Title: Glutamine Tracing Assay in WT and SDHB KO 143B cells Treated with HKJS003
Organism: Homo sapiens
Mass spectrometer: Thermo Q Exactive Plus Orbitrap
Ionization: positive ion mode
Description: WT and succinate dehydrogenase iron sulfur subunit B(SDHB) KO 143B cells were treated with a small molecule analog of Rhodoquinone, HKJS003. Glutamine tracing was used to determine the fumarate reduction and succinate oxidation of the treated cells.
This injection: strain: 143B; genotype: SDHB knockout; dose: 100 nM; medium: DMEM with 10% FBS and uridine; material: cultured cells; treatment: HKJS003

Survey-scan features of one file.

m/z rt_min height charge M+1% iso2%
166.123 3.36 2.7e4 - - -
199.054 3.36 2.6e4 - - -
188.111 3.36 2.6e4 - - -
205.137 3.36 2.5e4 - - -
156.150 3.36 2.4e4 - - -
97.040 3.38 2.3e5 - - -
105.045 3.38 9.1e4 - - -
286.238 3.38 3.9e4 - - -
138.055 3.38 3.9e4 - - -
139.988 3.38 3.3e4 - - -
255.196 3.38 3.1e4 - - -
123.081 3.38 2.9e4 - - -
306.300 3.38 2.9e4 - - -
210.113 3.38 2.8e4 - - -
363.310 3.38 2.7e4 - - -
314.269 3.38 2.6e4 - - -
170.129 3.38 2.5e4 - - -
148.043 3.41 3.4e5 - - -
139.098 3.41 1.4e5 - - -
179.120 3.41 5.7e4 - - -
358.234 3.41 3.9e4 - - -
500.090 3.41 3.9e4 - - -
212.033 3.41 3.6e4 - - -
82.066 3.41 3.3e4 - - -
198.113 3.41 3.0e4 - - -
236.073 3.41 2.8e4 - - -
561.474 3.41 2.8e4 - - -
186.149 3.41 2.7e4 - - -
204.087 3.41 2.7e4 - - -
160.097 3.41 2.6e4 - - -
393.298 3.41 2.6e4 - - -
178.138 3.41 2.3e4 - - -
72.045 3.41 2.3e4 - - -
168.090 3.43 2.0e5 - - -
170.093 3.43 1.1e5 - - -
209.154 3.43 4.1e4 - - -
203.139 3.43 3.4e4 - - -
147.169 3.43 2.8e4 - - -
459.326 3.43 2.4e4 - - -
184.133 3.43 2.1e4 - - -
